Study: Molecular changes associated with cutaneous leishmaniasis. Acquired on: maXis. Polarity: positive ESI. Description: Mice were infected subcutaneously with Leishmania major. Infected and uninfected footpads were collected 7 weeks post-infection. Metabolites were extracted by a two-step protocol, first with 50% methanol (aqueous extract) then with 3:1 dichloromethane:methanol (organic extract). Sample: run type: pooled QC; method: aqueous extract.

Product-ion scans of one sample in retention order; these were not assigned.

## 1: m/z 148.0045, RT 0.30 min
148.004 14
130.088 19
130.050 14
128.915 4
108.013 5
103.056 6
102.054 5
102.000 4
95.082 6
93.028 5
85.030 5
84.081 95
84.044 100

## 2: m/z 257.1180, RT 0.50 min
182.078 14
165.055 30
136.075 68
134.957 32
132.101 12
124.999 11
123.044 37
119.049 9
118.084 7
95.049 12
91.055 46
86.096 100
84.044 9
79.022 28

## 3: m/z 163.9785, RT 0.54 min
137.041 4
124.016 4
123.045 11
121.987 5
120.081 5
95.049 14
91.054 9
87.053 4
85.059 100
84.960 4
79.021 48

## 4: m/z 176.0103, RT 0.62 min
160.075 5
125.011 18
116.995 9
116.068 5
116.004 42
115.056 6
104.014 20
101.003 12
96.006 7
95.010 100
87.003 5
86.003 43
83.087 5
76.999 25

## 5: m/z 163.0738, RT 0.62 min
132.915 4
104.040 5
103.056 7
103.040 7
95.052 8
86.062 5
85.059 79
85.029 16
84.045 10
79.022 100

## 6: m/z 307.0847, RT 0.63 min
231.044 13
230.918 14
188.921 13
179.048 24
178.032 15
170.957 16
142.055 18
142.033 16
95.048 14
85.039 39
84.044 100
79.023 17
76.022 22
74.931 46

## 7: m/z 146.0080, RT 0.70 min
134.922 61
123.993 14
119.931 8
119.057 10
111.044 14
108.956 13
100.077 11
91.056 6
88.967 10
86.063 18
85.031 10
84.082 45
84.044 100
74.952 13

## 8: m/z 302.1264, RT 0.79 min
223.950 6
152.968 6
151.963 6
138.045 15
137.046 100
134.957 12
134.921 6
133.948 6
121.086 6
120.081 78
118.920 8
110.036 9
103.057 16
79.021 10

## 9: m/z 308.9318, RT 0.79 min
230.926 22
190.963 29
188.963 17
188.925 42
178.037 19
177.034 18
152.942 20
136.972 19
136.077 16
131.051 25
130.050 20
85.039 16
84.045 100
74.931 76

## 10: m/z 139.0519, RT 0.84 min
139.052 35
129.006 6
126.008 7
121.039 100
105.012 5
97.043 6
96.006 6
95.060 8
93.044 42
90.947 5
86.001 6
84.083 7
79.021 57
77.997 10

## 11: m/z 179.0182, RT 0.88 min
174.986 10
145.052 10
139.945 11
138.991 17
126.971 12
119.004 14
118.004 14
108.957 17
101.004 100
97.007 9
91.058 23
87.999 41
86.005 10
84.074 12

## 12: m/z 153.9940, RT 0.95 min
148.023 6
140.958 12
137.937 11
136.930 7
136.032 8
136.016 12
125.057 11
110.036 17
109.011 8
95.060 8
90.946 7
82.039 7
80.991 11
79.021 100

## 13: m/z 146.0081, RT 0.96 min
137.013 17
134.918 100
117.973 16
116.910 36
116.007 20
104.013 16
98.964 15
97.999 17
95.009 58
90.946 25
86.002 51
84.083 30
84.045 36
76.998 30

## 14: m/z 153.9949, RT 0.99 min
136.010 13
135.928 5
125.991 12
113.053 8
109.064 9
93.044 8
90.949 9
88.995 16
81.011 11
79.021 100

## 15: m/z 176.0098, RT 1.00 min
125.010 10
116.005 32
104.014 19
95.009 100
87.002 5
86.004 49
76.998 26

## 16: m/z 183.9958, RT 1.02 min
179.936 14
167.955 28
153.958 14
152.930 20
134.919 100
124.993 19
123.993 91
119.001 13
116.912 35
114.985 32
113.962 29
97.968 36
90.948 25
84.962 14

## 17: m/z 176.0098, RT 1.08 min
146.007 7
125.010 14
117.999 9
116.005 36
109.987 4
107.990 4
106.997 4
104.015 21
96.007 4
95.009 100
86.004 42
76.997 17

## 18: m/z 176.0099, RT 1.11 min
125.009 6
117.002 5
116.006 41
108.996 4
107.001 8
104.014 17
96.007 5
95.009 100
87.003 4
86.004 67
84.960 8
79.022 9
76.999 15

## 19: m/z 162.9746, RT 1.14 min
152.983 6
135.086 8
130.064 6
120.083 5
107.075 8
103.980 6
102.969 9
98.951 7
89.924 5
86.953 6
86.007 11
85.060 34
84.959 100
79.020 34

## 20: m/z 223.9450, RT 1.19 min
168.961 22
164.039 11
152.961 14
151.944 11
149.989 10
137.015 10
120.083 100
103.055 22
93.067 9
90.948 16
88.936 9
84.960 18
79.056 9
79.023 9

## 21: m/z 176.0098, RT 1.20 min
125.011 18
118.000 7
116.998 5
116.005 28
109.986 6
106.999 11
104.015 15
96.008 7
95.009 100
86.004 46
84.962 6
76.999 17

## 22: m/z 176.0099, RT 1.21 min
125.011 9
118.000 6
116.006 25
107.000 5
104.015 11
96.008 12
95.009 100
86.004 48
76.998 20

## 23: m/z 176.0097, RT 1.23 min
125.013 11
117.999 11
116.006 40
107.001 10
104.016 21
96.006 9
95.009 100
86.004 56
84.957 5
79.021 7
76.998 16

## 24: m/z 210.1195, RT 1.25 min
208.017 9
204.977 14
157.947 15
155.078 15
150.094 12
134.921 26
132.102 51
108.959 11
108.048 24
105.046 14
100.988 5
86.097 100
79.020 14
74.952 16

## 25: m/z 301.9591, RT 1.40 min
223.942 63
168.963 27
153.933 28
152.964 46
150.950 100
137.013 36
134.955 54
134.917 24
120.080 70
118.925 39
100.943 21
90.949 33
84.959 31
84.083 26

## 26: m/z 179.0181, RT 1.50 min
134.957 29
120.940 13
116.007 12
101.034 13
101.002 100
98.016 12
97.005 20
96.008 31
95.010 34
91.054 26
90.945 12
90.053 11
79.020 19
74.953 13

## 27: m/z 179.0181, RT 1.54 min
152.973 11
134.957 13
126.007 10
118.002 11
117.005 10
104.013 16
101.004 100
97.005 25
96.008 12
95.009 22
87.999 11
87.002 23
79.021 27
77.001 13

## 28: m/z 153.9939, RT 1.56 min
102.009 19
95.889 4
90.947 10
79.021 100

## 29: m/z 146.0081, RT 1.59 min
134.920 100
126.977 20
119.065 19
118.065 66
117.056 25
116.910 31
116.007 17
115.978 26
108.959 18
104.012 22
95.010 79
91.054 61
90.948 29
86.004 33

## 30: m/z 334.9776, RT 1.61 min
256.963 5
196.959 25
180.942 4
178.946 22
152.966 46
150.953 15
136.956 4
134.956 100
134.915 5
132.963 8
119.933 4
79.021 22

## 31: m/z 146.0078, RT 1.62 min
144.077 13
134.917 61
125.014 10
118.064 100
118.002 10
117.056 20
116.981 9
116.908 33
115.980 18
104.016 16
95.008 46
91.054 58
90.948 21
86.003 23

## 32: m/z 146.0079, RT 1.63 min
134.921 65
124.140 17
123.993 16
121.911 14
118.066 100
117.057 25
116.908 26
105.920 18
99.045 12
91.054 27
90.949 19
86.007 32
81.070 13
79.021 12

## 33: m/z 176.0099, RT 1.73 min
125.012 19
118.002 4
116.005 45
107.000 7
104.014 25
97.996 7
96.007 7
95.010 100
86.995 5
86.004 72
79.022 7
76.999 15

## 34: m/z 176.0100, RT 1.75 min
125.011 16
118.001 4
116.006 26
107.000 7
104.014 22
96.008 8
95.009 100
86.004 50
84.960 5
76.999 15

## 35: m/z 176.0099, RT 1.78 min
125.011 8
116.006 36
104.015 17
95.009 100
87.002 5
86.004 54
79.022 4
76.999 21

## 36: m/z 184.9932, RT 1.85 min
167.954 56
153.933 19
152.930 71
134.955 25
134.921 88
131.980 18
128.959 19
123.992 100
123.871 24
119.930 26
116.910 43
115.966 18
88.912 18
79.018 24

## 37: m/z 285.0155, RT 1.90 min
188.072 100
170.059 30
159.089 13
147.064 14
146.060 83
144.084 31
143.075 24
142.074 10
134.978 22
132.080 19
129.032 11
118.066 92
117.068 12
116.967 10

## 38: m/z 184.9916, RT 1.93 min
167.953 17
153.960 19
152.967 19
152.934 30
149.951 15
134.974 14
134.919 67
128.939 18
126.966 19
124.987 16
123.992 100
116.977 19
94.945 18
90.946 15

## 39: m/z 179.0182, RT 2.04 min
152.965 15
150.952 17
140.013 14
136.933 22
134.954 16
133.008 13
117.001 16
107.035 16
101.003 100
98.005 15
91.051 33
90.947 37
86.075 13
79.021 14

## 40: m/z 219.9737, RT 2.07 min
150.957 22
143.942 15
135.958 25
134.956 100
125.960 16
124.076 15
122.942 13
120.939 14
107.910 14
91.052 12
88.913 11
84.959 25
81.073 11
79.021 45

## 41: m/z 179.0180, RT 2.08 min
152.967 34
136.931 48
134.958 30
125.013 22
123.092 18
119.012 33
101.002 100
98.029 17
91.055 37
90.946 31
90.001 21
86.004 42
79.021 54
74.946 21

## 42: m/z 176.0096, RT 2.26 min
128.953 4
125.013 13
119.049 6
116.006 41
108.992 10
108.939 4
104.015 23
101.005 5
95.009 100
86.004 38
79.022 7
76.998 26

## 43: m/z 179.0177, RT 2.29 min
138.065 7
134.954 10
133.974 7
125.098 7
120.051 16
119.051 61
117.057 6
108.959 7
101.004 14
97.004 8
96.086 8
92.060 10
91.054 100
79.021 6

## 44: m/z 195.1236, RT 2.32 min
195.125 21
178.085 13
155.005 12
137.082 10
135.046 100
124.038 10
122.066 15
107.048 100
93.067 11
91.054 10
90.949 10
89.058 11
85.086 11
79.023 19

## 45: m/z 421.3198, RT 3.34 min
421.320 8
377.260 20
376.260 100
376.217 5
303.191 5
302.187 18
293.187 10
292.202 24
275.174 9
218.130 6
209.127 17
208.145 8
191.115 4
125.070 6

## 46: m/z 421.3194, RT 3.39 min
421.321 9
377.264 18
376.261 100
302.187 17
293.189 9
292.202 13
275.182 8
218.130 8
209.130 18
208.146 8
125.070 8

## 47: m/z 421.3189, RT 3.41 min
421.319 7
377.264 24
376.260 100
302.187 16
293.190 11
292.201 22
275.176 8
218.129 8
210.132 5
209.130 12
208.145 10
191.118 4
126.054 5
125.071 5

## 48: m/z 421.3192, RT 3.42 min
421.319 11
394.268 6
378.268 5
377.264 21
376.260 100
302.189 18
293.190 7
292.201 13
275.174 6
218.131 9
209.128 11
208.142 12
126.053 7
125.072 9

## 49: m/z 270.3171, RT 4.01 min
270.320 100
255.222 9
215.013 7
188.922 9
168.994 9
159.980 8
143.087 10
141.125 8
139.034 8
138.054 10
136.131 12
133.065 14
92.061 8
83.088 7

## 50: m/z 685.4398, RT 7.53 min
685.430 100
665.466 9
609.396 7
552.331 10
497.356 5
497.268 14
441.211 5
440.204 14
384.140 14
328.080 6
327.078 9
252.048 7
251.046 9
147.115 14
